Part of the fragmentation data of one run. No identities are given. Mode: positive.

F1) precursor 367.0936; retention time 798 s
    358.854: 1
    350.402: 2
    349.310: 100
    340.170: 19
    339.385: 5
    335.310: 2
    331.387: 9
    325.292: 3
    323.306: 3
    321.276: 21
    311.191: 3
    308.961: 48
    307.244: 6
    303.253: 2
    293.119: 2
    281.246: 1
    245.157: 45
    223.149: 2
    195.077: 2
    179.122: 2
    159.942: 5
    149.131: 4

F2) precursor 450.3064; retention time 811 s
    433.355: 11
    432.378: 22
    431.778: 11
    414.415: 5
    408.253: 4
    405.294: 15
    394.195: 12
    393.297: 7
    392.322: 100
    391.216: 4
    390.368: 6
    389.264: 6
    366.958: 6
    366.107: 6
    365.233: 8
    362.328: 5
    354.663: 4
    328.097: 5
    311.180: 8
    309.204: 6
    303.250: 4
    268.330: 5

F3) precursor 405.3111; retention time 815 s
    388.343: 7
    387.268: 15
    377.224: 1
    361.234: 2
    359.405: 3
    347.118: 2
    345.203: 4
    343.250: 1
    329.174: 1
    315.280: 1
    306.689: 1
    304.303: 3
    292.206: 5
    276.307: 1
    187.169: 5
    170.983: 3
    170.090: 100
    169.055: 29
    155.144: 3
    153.121: 2
    151.125: 2
    149.043: 1

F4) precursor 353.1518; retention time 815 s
    353.150: 100
    338.655: 4
    284.911: 3
    282.174: 3
    280.129: 3
    271.246: 16
    270.243: 25
    268.893: 4
    191.979: 3
    149.058: 4
    131.089: 4
    130.086: 17
    128.954: 8
    105.031: 5

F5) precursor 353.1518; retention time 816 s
    344.881: 6
    336.412: 17
    335.334: 100
    325.071: 6
    321.201: 6
    311.226: 17
    307.379: 14
    295.260: 22
    293.258: 41
    291.202: 7
    281.157: 9
    271.168: 7
    270.268: 19
    253.159: 6
    241.198: 11
    233.093: 12
    231.180: 11
    230.102: 11
    221.175: 6
    208.971: 17
    205.226: 7
    123.089: 6

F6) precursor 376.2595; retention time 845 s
    360.126: 8
    359.295: 58
    358.369: 100
    354.005: 7
    346.728: 8
    331.321: 26
    327.235: 10
    322.059: 12
    320.288: 9
    318.322: 12
    304.278: 10
    302.297: 38
    300.114: 21
    299.254: 12
    295.248: 25
    294.087: 7
    276.157: 7
    257.213: 7
    231.106: 7
    215.077: 7
    210.204: 10
    209.173: 10

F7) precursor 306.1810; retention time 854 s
    289.256: 15
    288.303: 42
    271.225: 5
    261.294: 19
    260.226: 5
    250.174: 13
    234.240: 5
    233.194: 3
    228.167: 4
    224.208: 9
    223.187: 100
    222.171: 37
    221.072: 13
    205.126: 7
    201.856: 3
    184.213: 34
    182.021: 12
    162.019: 4
    152.131: 3
    139.060: 7
    128.832: 3
    123.134: 10

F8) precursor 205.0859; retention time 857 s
    201.095: 8
    187.988: 8
    187.202: 64
    177.880: 8
    164.006: 23
    163.198: 8
    162.040: 24
    161.157: 13
    149.068: 100
    147.987: 10
    147.009: 10
    125.025: 2
    118.127: 4
    96.984: 2
    93.086: 7
    82.090: 3
    80.912: 12

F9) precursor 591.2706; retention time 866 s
    583.506: 12
    582.808: 48
    576.259: 31
    574.438: 100
    573.496: 22
    572.415: 9
    569.033: 15
    556.162: 11
    553.136: 41
    533.460: 23
    531.212: 10
    528.507: 9
    506.541: 11
    505.726: 13
    461.398: 9
    452.827: 26
    390.335: 12
    387.172: 9
    385.183: 10
    371.305: 13
    345.041: 9
    309.248: 11

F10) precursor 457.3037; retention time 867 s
    439.382: 25
    427.784: 2
    414.338: 2
    413.665: 3
    401.304: 3
    399.270: 100
    397.236: 3
    394.376: 3
    384.399: 3
    383.376: 4
    382.299: 2
    373.325: 2
    337.152: 2
    321.919: 2
    321.264: 3
    296.358: 3
    288.212: 3
    285.206: 3
    281.189: 2
    269.051: 3
    261.302: 2
    257.276: 3

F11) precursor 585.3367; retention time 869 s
    568.418: 100
    567.397: 13
    559.294: 2
    554.200: 2
    543.312: 3
    538.484: 9
    527.407: 3
    509.203: 2
    501.139: 2
    464.441: 6
    463.681: 6
    453.359: 10
    372.374: 2
    371.275: 87
    343.416: 3
    331.217: 4
    329.206: 2
    298.325: 8
    242.129: 3
    216.096: 71
    202.131: 3
    176.037: 4

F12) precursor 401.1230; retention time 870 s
    393.101: 4
    384.328: 4
    383.357: 14
    382.427: 7
    359.228: 3
    356.244: 6
    345.271: 2
    340.844: 4
    338.253: 3
    327.338: 2
    318.216: 2
    316.131: 3
    301.254: 100
    300.174: 99
    299.165: 50
    279.134: 3
    271.192: 3
    256.271: 2
    219.266: 2
    201.199: 10
    200.132: 12
    199.025: 18

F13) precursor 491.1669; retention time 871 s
    482.518: 9
    474.480: 30
    473.411: 45
    472.578: 8
    455.304: 13
    447.422: 12
    435.369: 7
    433.332: 22
    432.350: 12
    431.485: 34
    417.496: 7
    413.215: 9
    392.259: 100
    390.324: 41
    389.394: 16
    384.924: 19
    378.448: 7
    371.373: 7
    275.230: 7
    270.288: 8
    233.127: 13
    125.148: 8

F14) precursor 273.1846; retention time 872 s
    256.142: 5
    255.281: 100
    245.076: 5
    231.260: 6
    227.122: 3
    226.278: 3
    217.231: 4
    214.786: 5
    213.105: 5
    209.211: 3
    203.156: 4
    199.195: 4
    189.137: 9
    177.202: 2
    175.898: 3
    163.140: 3
    151.114: 4
    149.066: 15
    141.123: 3
    137.141: 2
    129.012: 6
    85.035: 3

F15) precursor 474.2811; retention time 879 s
    457.358: 100
    456.233: 11
    454.517: 1
    449.081: 2
    433.278: 2
    431.317: 2
    429.416: 2
    418.405: 3
    416.875: 2
    415.260: 3
    411.328: 4
    395.389: 3
    393.257: 3
    392.418: 2
    371.429: 2
    288.308: 5
    262.108: 1
    170.122: 12
    163.141: 1
    139.899: 1
    124.154: 1
    123.161: 2

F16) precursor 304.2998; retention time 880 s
    304.300: 100
    287.207: 45
    286.133: 17
    279.185: 3
    277.281: 3
    273.135: 6
    272.100: 6
    260.994: 4
    256.314: 3
    249.198: 4
    248.119: 4
    245.161: 3
    234.207: 3
    219.110: 3
    212.246: 22
    206.088: 6
    183.144: 30
    182.169: 8
    181.204: 5
    156.030: 3
    154.164: 3
    135.037: 5

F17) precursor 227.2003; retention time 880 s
    209.190: 100
    209.163: 32
    208.142: 18
    196.041: 18
    191.179: 82
    167.153: 20
    149.132: 39
    135.117: 35
    125.132: 29
    117.142: 19
    111.904: 19
    111.116: 45
    109.101: 63
    107.085: 34
    102.062: 18
    97.101: 60
    95.086: 46
    93.049: 20

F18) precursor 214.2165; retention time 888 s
    198.145: 24
    196.219: 100
    186.100: 21
    178.141: 5
    173.013: 14
    168.025: 30
    163.120: 7
    158.012: 97
    138.036: 10
    137.148: 25
    136.025: 21
    114.054: 18
    113.116: 8
    99.093: 32
    88.080: 5
    86.090: 22
    85.109: 31
    71.066: 47
    69.072: 9

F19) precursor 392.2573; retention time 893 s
    374.243: 6
    364.249: 2
    349.218: 2
    308.186: 100
    307.184: 53
    306.181: 21
    274.089: 1
    274.064: 1
    245.152: 2
    225.113: 2
    117.159: 2
    116.901: 1
    113.918: 2

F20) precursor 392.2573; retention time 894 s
    374.309: 100
    364.316: 1
    309.186: 3
    308.225: 35
    307.196: 19
    306.198: 6
    290.187: 8
    289.199: 2

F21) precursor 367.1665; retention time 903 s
    359.020: 5
    350.366: 9
    349.298: 74
    340.094: 28
    339.302: 4
    332.360: 4
    331.368: 9
    310.228: 3
    309.016: 100
    307.301: 17
    292.312: 5
    285.230: 7
    281.112: 5
    270.324: 3
    269.028: 3
    265.120: 6
    249.080: 4
    245.267: 8
    239.156: 5
    147.103: 3
    122.938: 3
    119.133: 4

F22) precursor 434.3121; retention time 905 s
    425.524: 27
    417.273: 61
    416.227: 73
    412.680: 12
    402.396: 23
    399.397: 19
    392.270: 20
    390.968: 33
    389.319: 38
    377.129: 16
    376.317: 33
    374.285: 14
    371.318: 28
    332.364: 13
    331.169: 12
    324.981: 36
    322.854: 100
    283.255: 14
    276.191: 13
    245.068: 15
    223.133: 16
    211.252: 16

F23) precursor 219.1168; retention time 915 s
    201.236: 20
    191.181: 11
    189.120: 4
    178.118: 17
    177.193: 3
    165.144: 2
    163.191: 6
    161.175: 5
    159.081: 9
    153.183: 2
    149.085: 7
    141.016: 39
    137.176: 2
    135.081: 17
    132.928: 2
    123.029: 2
    121.035: 3
    119.098: 3
    103.104: 3
    91.972: 3
    91.108: 100
    83.086: 2

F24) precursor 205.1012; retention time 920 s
    203.120: 54
    202.055: 25
    201.111: 15
    200.053: 31
    187.243: 7
    182.026: 6
    175.936: 3
    164.199: 22
    149.063: 94
    147.014: 61
    145.008: 18
    135.102: 100
    123.090: 11
    121.118: 56
    109.108: 11
    107.147: 5
    57.043: 14

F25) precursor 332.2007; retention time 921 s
    315.267: 100
    314.334: 65
    300.198: 13
    297.233: 33
    287.977: 14
    287.206: 29
    276.207: 23
    273.112: 27
    272.177: 49
    255.168: 15
    254.098: 15
    253.199: 15
    247.124: 19
    221.108: 13
    219.157: 18
    208.939: 12
    193.197: 11
    192.109: 11
    191.206: 11
    164.170: 11
    151.087: 10
    149.103: 12

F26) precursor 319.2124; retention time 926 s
    302.200: 5
    301.244: 55
    283.318: 2
    275.189: 3
    274.185: 3
    273.322: 6
    263.114: 100
    261.238: 9
    259.320: 6
    245.264: 7
    223.198: 3
    219.256: 10
    207.133: 23
    205.201: 2
    197.111: 47
    193.145: 2
    179.186: 5
    163.063: 2
    149.105: 5
    137.013: 5
    123.063: 4
    89.042: 3

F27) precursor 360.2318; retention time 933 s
    343.377: 32
    342.270: 100
    333.245: 12
    332.338: 19
    331.175: 8
    330.380: 10
    324.303: 24
    315.386: 16
    305.161: 37
    300.333: 19
    289.363: 8
    275.092: 14
    254.260: 22
    253.173: 11
    249.199: 12
    240.125: 7
    239.273: 8
    237.123: 8
    206.128: 11
    196.193: 12
    165.177: 16
    129.124: 16

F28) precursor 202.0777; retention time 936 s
    202.078: 100
    142.159: 5

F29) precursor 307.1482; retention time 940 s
    289.293: 100
    279.207: 14
    271.331: 16
    265.070: 16
    263.101: 13
    251.216: 34
    248.084: 12
    233.294: 12
    229.161: 60
    223.133: 13
    215.191: 15
    211.257: 10
    209.220: 10
    205.216: 15
    189.115: 15
    185.184: 25
    183.160: 15
    177.161: 16
    169.175: 21
    149.120: 14
    133.032: 17
    123.116: 17

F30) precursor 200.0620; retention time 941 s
    200.237: 8
    200.201: 12
    200.161: 1
    200.134: 1
    200.126: 1
    200.101: 1
    200.062: 100
    200.023: 1
    200.015: 1
    199.998: 1
    199.179: 1
    199.055: 3

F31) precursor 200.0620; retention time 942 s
    185.112: 6
    183.150: 26
    182.151: 100
    177.088: 7
    176.174: 27
    165.176: 16
    164.131: 50
    159.049: 16
    158.052: 24
    154.089: 14
    142.126: 17
    141.177: 10
    139.139: 19
    112.046: 19

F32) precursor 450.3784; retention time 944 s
    434.109: 14
    433.357: 100
    432.366: 35
    415.218: 6
    409.353: 6
    407.888: 8
    406.203: 6
    405.387: 33
    404.487: 9
    392.390: 24
    391.194: 17
    387.273: 11
    364.953: 13
    363.724: 6
    311.323: 8
    309.206: 7
    289.293: 12
    288.157: 8
    285.240: 8
    270.253: 7
    227.182: 7
    163.054: 10

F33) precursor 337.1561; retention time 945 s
    337.155: 100
    319.262: 19
    315.189: 4
    291.265: 5
    281.130: 8
    268.807: 4
    265.148: 3
    219.961: 4
    193.085: 6
    191.179: 6
    189.101: 4
    149.060: 7
    123.117: 8
    109.100: 8

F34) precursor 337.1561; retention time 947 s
    322.328: 2
    320.202: 5
    319.276: 100
    309.200: 5
    301.238: 5
    295.223: 8
    291.323: 6
    281.223: 14
    279.328: 3
    276.955: 4
    263.199: 4
    251.318: 4
    223.244: 2
    211.061: 5
    209.150: 2
    195.112: 6
    193.167: 5
    191.204: 4
    159.187: 4
    149.077: 3
    135.052: 2
    125.044: 2

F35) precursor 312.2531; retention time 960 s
    297.097: 5
    295.237: 31
    294.297: 71
    281.268: 11
    280.162: 6
    271.190: 6
    270.186: 5
    269.305: 7
    267.727: 5
    257.196: 4
    254.201: 3
    253.264: 5
    252.234: 8
    234.138: 5
    233.072: 2
    226.871: 6
    207.082: 7
    193.133: 5
    183.070: 100
    162.095: 3
    153.968: 2
    104.981: 10

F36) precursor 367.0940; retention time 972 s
    350.303: 22
    349.394: 81
    340.078: 34
    336.358: 3
    335.171: 4
    331.277: 7
    323.939: 5
    321.312: 3
    311.233: 8
    309.003: 100
    307.170: 11
    304.333: 5
    285.182: 5
    267.277: 4
    265.188: 5
    261.126: 4
    253.209: 5
    241.241: 2
    238.144: 5
    179.052: 2
    160.036: 3
    148.963: 2

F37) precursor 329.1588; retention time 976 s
    268.263: 93
    259.051: 7
    226.885: 18
    209.096: 19
    187.112: 41
    184.987: 9
    176.989: 14
    174.992: 24
    128.953: 12
    114.917: 8
    98.984: 100

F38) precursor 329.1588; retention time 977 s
    311.223: 16
    301.363: 6
    294.268: 2
    287.304: 6
    284.346: 5
    283.268: 5
    273.164: 100
    269.236: 49
    267.748: 3
    259.258: 13
    253.010: 49
    251.096: 25
    245.282: 5
    244.128: 2
    217.108: 13
    213.164: 32
    209.161: 10
    203.170: 3
    187.115: 13
    175.005: 3
    156.921: 3
    118.114: 3

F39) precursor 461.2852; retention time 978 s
    429.098: 21
    411.026: 21
    399.070: 24
    362.719: 20
    348.286: 100
    302.121: 19
    140.143: 62
    137.935: 20
    105.125: 21

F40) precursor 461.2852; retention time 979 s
    452.478: 10
    444.398: 24
    443.341: 100
    439.672: 13
    435.086: 12
    429.290: 7
    427.254: 7
    423.123: 8
    403.196: 24
    401.219: 32
    399.677: 8
    389.282: 8
    377.298: 11
    368.776: 7
    358.904: 7
    348.365: 59
    329.085: 16
    303.245: 13
    295.070: 14
    283.120: 10
    155.129: 12
    140.080: 10

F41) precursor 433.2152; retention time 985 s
    415.329: 2
    390.772: 2
    384.730: 3
    277.163: 3
    259.045: 2
    226.142: 2
    210.950: 14
    208.953: 8
    193.101: 100
    128.052: 2
    116.916: 2
    115.054: 8
    105.033: 20
    98.984: 40

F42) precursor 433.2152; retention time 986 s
    416.352: 14
    415.300: 100
    401.495: 2
    397.414: 4
    388.317: 4
    387.390: 5
    377.293: 4
    374.999: 6
    373.196: 10
    348.864: 2
    347.155: 6
    340.846: 2
    322.882: 31
    320.986: 31
    313.184: 6
    309.187: 34
    210.923: 8
    209.044: 8
    202.221: 2
    193.119: 5
    168.993: 4
    104.946: 34

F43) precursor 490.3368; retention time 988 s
    482.124: 19
    473.425: 56
    472.447: 100
    458.430: 31
    446.313: 8
    445.339: 14
    444.444: 11
    433.145: 9
    431.346: 9
    428.968: 12
    413.422: 16
    405.366: 17
    388.364: 8
    378.303: 7
    360.282: 14
    350.359: 11
    345.385: 8
    286.164: 8
    246.045: 6
    218.214: 15
    206.114: 7
    136.004: 32

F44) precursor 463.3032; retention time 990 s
    455.442: 36
    454.817: 100
    446.810: 5
    446.124: 59
    445.472: 44
    427.360: 3
    424.923: 6
    419.253: 3
    418.338: 3
    405.325: 84
    403.336: 8
    387.073: 3
    377.935: 9
    376.352: 4
    371.159: 4
    366.376: 4
    362.205: 6
    347.378: 3
    343.139: 6
    291.271: 4
    200.110: 4
    156.119: 3

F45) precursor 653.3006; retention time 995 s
    645.152: 1
    636.523: 5
    635.437: 6
    626.902: 1
    617.408: 1
    610.185: 2
    607.652: 2
    598.341: 9
    597.323: 100
    596.283: 2
    593.540: 1
    579.357: 12
    569.443: 2
    551.374: 2
    542.367: 1
    541.262: 22
    522.384: 2
    499.433: 2
    465.526: 1

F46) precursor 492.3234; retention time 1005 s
    484.494: 9
    483.836: 33
    477.716: 2
    475.385: 100
    456.551: 2
    447.331: 10
    446.180: 2
    445.470: 3
    436.366: 2
    434.490: 4
    432.422: 2
    429.266: 2
    419.265: 3
    408.343: 2
    393.370: 2
    389.383: 2
    384.693: 4
    381.268: 2
    371.127: 2
    363.398: 2
    359.257: 2
    249.266: 2

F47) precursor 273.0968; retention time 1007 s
    273.093: 65
    256.806: 29
    255.175: 71
    239.114: 33
    217.161: 32
    189.128: 100
    182.780: 30
    150.094: 29
    121.853: 24
    121.848: 25
    109.102: 35

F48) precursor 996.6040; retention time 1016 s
    979.678: 100
    978.712: 8
    935.738: 1
    891.686: 3
    875.592: 27
    831.623: 2
    787.542: 2
    771.745: 2
    697.523: 3
    611.523: 2
    529.497: 2
    521.447: 2
    485.458: 2
    477.392: 11
    397.401: 1
    373.253: 2
    353.254: 3
    329.194: 12
    327.209: 2
    311.313: 2
    309.209: 1
    267.138: 2

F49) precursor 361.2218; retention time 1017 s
    344.123: 5
    343.348: 35
    329.194: 4
    315.294: 13
    301.258: 11
    287.341: 14
    286.280: 5
    269.305: 27
    259.159: 100
    256.121: 5
    230.859: 3
    223.152: 5
    203.251: 13
    201.201: 8
    199.104: 4
    197.181: 4
    185.137: 4
    171.060: 5
    157.104: 7
    132.048: 5
    123.007: 3
    95.128: 4

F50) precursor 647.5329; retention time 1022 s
    631.789: 2
    630.687: 3
    629.625: 14
    602.959: 2
    601.661: 6
    600.742: 32
    587.413: 4
    586.723: 2
    562.373: 2
    547.332: 3
    539.189: 5
    536.455: 16
    535.534: 100
    526.689: 10
    517.599: 5
    509.596: 4
    508.490: 58
    507.864: 4
    486.556: 4
    467.381: 2
    437.478: 2
    396.388: 7

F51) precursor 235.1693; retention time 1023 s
    218.104: 2
    217.228: 100
    207.151: 2
    199.165: 4
    193.178: 6
    179.204: 41
    175.045: 6
    165.149: 14
    151.127: 22
    149.123: 2
    147.143: 6
    137.021: 3
    135.167: 2
    133.077: 2
    129.044: 6
    123.126: 4
    121.115: 4
    118.106: 30
    109.059: 9
    107.052: 2
    97.059: 2
    95.094: 2

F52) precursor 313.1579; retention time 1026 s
    295.172: 100
    281.260: 5
    271.176: 3
    255.162: 5
    253.249: 5
    235.143: 50
    229.163: 3
    225.857: 3
    221.155: 2
    217.977: 2
    217.096: 78
    209.116: 2
    207.163: 10
    205.128: 3
    195.155: 2
    193.106: 4
    183.122: 2
    161.157: 2
    150.947: 2
    149.019: 7
    105.015: 4
    91.089: 21

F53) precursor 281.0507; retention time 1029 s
    263.240: 100
    262.236: 4
    253.285: 5
    245.243: 26
    239.191: 4
    225.249: 4
    223.174: 11
    221.222: 4
    207.183: 5
    197.159: 5
    193.161: 4
    183.133: 6
    181.160: 4
    165.123: 5
    161.075: 3
    155.043: 6
    153.119: 5
    151.130: 4
    140.994: 4
    123.059: 3
    111.038: 5
    96.921: 7

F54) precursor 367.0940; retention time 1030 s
    350.293: 8
    349.249: 60
    340.060: 26
    331.320: 12
    311.333: 31
    309.072: 100
    307.210: 16
    296.136: 3
    293.312: 5
    285.285: 5
    265.277: 4
    247.124: 4
    245.099: 4
    240.148: 3
    197.227: 5
    192.210: 3
    177.224: 4
    160.028: 9
    154.964: 3
    149.106: 5
    143.042: 4
    140.095: 3

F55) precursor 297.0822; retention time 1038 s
    281.074: 89
    279.235: 100
    251.136: 3
    241.195: 7
    237.234: 8
    225.274: 3
    223.185: 10
    219.136: 56
    209.174: 3
    205.137: 13
    193.045: 6
    181.128: 13
    179.114: 9
    175.216: 4
    167.106: 7
    165.117: 5
    151.151: 16
    139.175: 4
    137.116: 14
    123.096: 4
    118.995: 10
    109.131: 13

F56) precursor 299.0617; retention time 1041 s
    296.759: 29
    271.282: 100
    271.246: 31
    270.281: 56
    216.268: 27
    208.761: 30
    192.988: 29
    144.139: 41
    111.045: 27
    111.043: 28
    95.086: 32

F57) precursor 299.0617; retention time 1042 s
    283.084: 23
    282.157: 14
    281.142: 100
    271.232: 23
    264.286: 11
    263.179: 26
    257.285: 16
    253.203: 17
    246.229: 5
    243.166: 11
    239.178: 7
    226.150: 6
    223.131: 5
    211.100: 6
    200.234: 5
    199.096: 17
    183.144: 5
    171.161: 5
    169.081: 7
    158.968: 5
    149.142: 5
    96.052: 9

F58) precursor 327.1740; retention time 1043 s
    310.308: 4
    309.333: 44
    299.362: 6
    271.170: 7
    269.230: 10
    267.212: 11
    257.202: 4
    253.181: 5
    251.057: 60
    249.244: 7
    233.247: 4
    225.178: 12
    214.225: 18
    209.123: 5
    207.108: 100
    177.098: 4
    174.994: 10
    169.131: 93
    153.876: 6
    140.129: 6
    99.082: 3
    70.088: 10

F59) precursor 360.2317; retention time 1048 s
    344.153: 11
    343.236: 100
    342.309: 83
    330.394: 18
    325.386: 24
    323.942: 15
    319.260: 9
    315.212: 48
    314.334: 17
    304.356: 12
    302.264: 25
    301.234: 12
    289.247: 17
    285.248: 13
    275.135: 16
    241.208: 9
    234.289: 10
    220.082: 24
    195.081: 10
    177.106: 10
    133.094: 11
    120.042: 13

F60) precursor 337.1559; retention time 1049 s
    319.318: 100
    301.295: 12
    295.162: 9
    293.313: 9
    291.290: 8
    281.225: 6
    279.178: 7
    277.318: 11
    259.233: 6
    244.198: 4
    223.223: 7
    221.229: 3
    215.128: 6
    207.241: 4
    205.106: 4
    197.154: 8
    191.225: 7
    179.137: 4
    163.180: 4
    141.102: 4
    137.152: 4
    127.005: 4

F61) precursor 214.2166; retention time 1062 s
    197.207: 81
    196.170: 100
    178.209: 28
    169.186: 45
    168.135: 24
    167.149: 19
    158.040: 23
    156.138: 5
    154.998: 20
    143.126: 22
    129.023: 11
    126.065: 6
    116.055: 6
    114.079: 19
    108.020: 9
    100.128: 16
    88.101: 8

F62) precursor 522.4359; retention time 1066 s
    505.469: 100
    504.772: 20
    503.666: 3
    477.745: 1
    462.252: 2
    461.384: 3
    460.770: 1
    437.165: 2
    433.422: 9
    432.509: 1
    361.321: 8
    289.191: 23
    217.123: 6
    144.995: 12

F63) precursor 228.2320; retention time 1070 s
    220.147: 19
    211.199: 100
    210.131: 91
    193.187: 36
    185.005: 45
    184.078: 36
    181.193: 11
    175.133: 48
    172.995: 6
    171.119: 8
    169.930: 6
    168.081: 7
    164.957: 10
    159.186: 8
    156.170: 8
    155.080: 13
    154.197: 8
    128.116: 11
    122.072: 8
    121.158: 8
    108.995: 8
    102.025: 6

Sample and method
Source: Homo sapiens
Instrument: LTQ Orbitrap Velos
Study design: Primary human lung fibroblasts were infected with recombinant MERS coronavirus (icMERS-CoV) or mock-infected, and cells were collected over a 0 to 48 h time course for lipidomics. The design compares infected with time-matched mock cells, with five replicates per condition.
Method: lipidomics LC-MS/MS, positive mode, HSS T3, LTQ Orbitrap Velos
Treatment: icMERS-CoV infection
Material: primary lung fibroblasts
Time: 36 h
Title: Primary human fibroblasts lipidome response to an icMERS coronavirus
